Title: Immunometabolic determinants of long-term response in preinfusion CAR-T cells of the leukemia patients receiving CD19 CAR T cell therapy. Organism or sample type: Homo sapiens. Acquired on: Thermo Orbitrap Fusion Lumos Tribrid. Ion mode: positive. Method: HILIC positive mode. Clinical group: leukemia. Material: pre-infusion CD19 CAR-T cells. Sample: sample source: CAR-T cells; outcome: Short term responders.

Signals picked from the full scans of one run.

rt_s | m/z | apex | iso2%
2 | 114.066 | 3.6e5 | -
2 | 167.107 | 2.8e5 | -
3 | 95.060 | 1.0e6 | -
3 | 74.060 | 8.4e5 | -
3 | 109.076 | 6.1e5 | -
3 | 88.076 | 5.3e5 | -
3 | 103.087 | 4.8e5 | -
3 | 128.082 | 4.1e5 | -
3 | 196.004 | 2.4e5 | -
3 | 86.096 | 2.2e5 | -
3 | 96.081 | 2.1e5 | -
3 | 152.107 | 2.0e5 | -
3 | 162.103 | 1.9e5 | -
3 | 164.057 | 1.8e5 | -
3 | 169.097 | 1.6e5 | -
3 | 167.129 | 1.5e5 | -
3 | 155.974 | 1.3e5 | -
3 | 171.102 | 1.2e5 | -
3 | 101.035 | 7.8e5 | -
3 | 119.082 | 5.1e5 | -
3 | 145.097 | 3.8e5 | -
3 | 86.084 | 3.6e5 | -
3 | 103.050 | 2.5e5 | -
3 | 158.092 | 2.4e5 | -
3 | 193.122 | 2.1e5 | -
3 | 169.170 | 2.0e5 | -
3 | 262.130 | 1.9e5 | -
3 | 173.082 | 1.9e5 | -
3 | 223.119 | 1.6e5 | -
3 | 185.092 | 1.6e5 | -
3 | 180.077 | 1.5e5 | -
3 | 208.119 | 1.5e5 | -
3 | 280.264 | 1.3e5 | -
3 | 204.138 | 1.2e5 | -
3 | 237.185 | 1.2e5 | -
4 | 190.109 | 8.3e5 | -
4 | 138.103 | 8.1e5 | -
4 | 76.039 | 5.7e5 | -
4 | 175.098 | 4.6e5 | -
4 | 192.124 | 4.2e5 | -
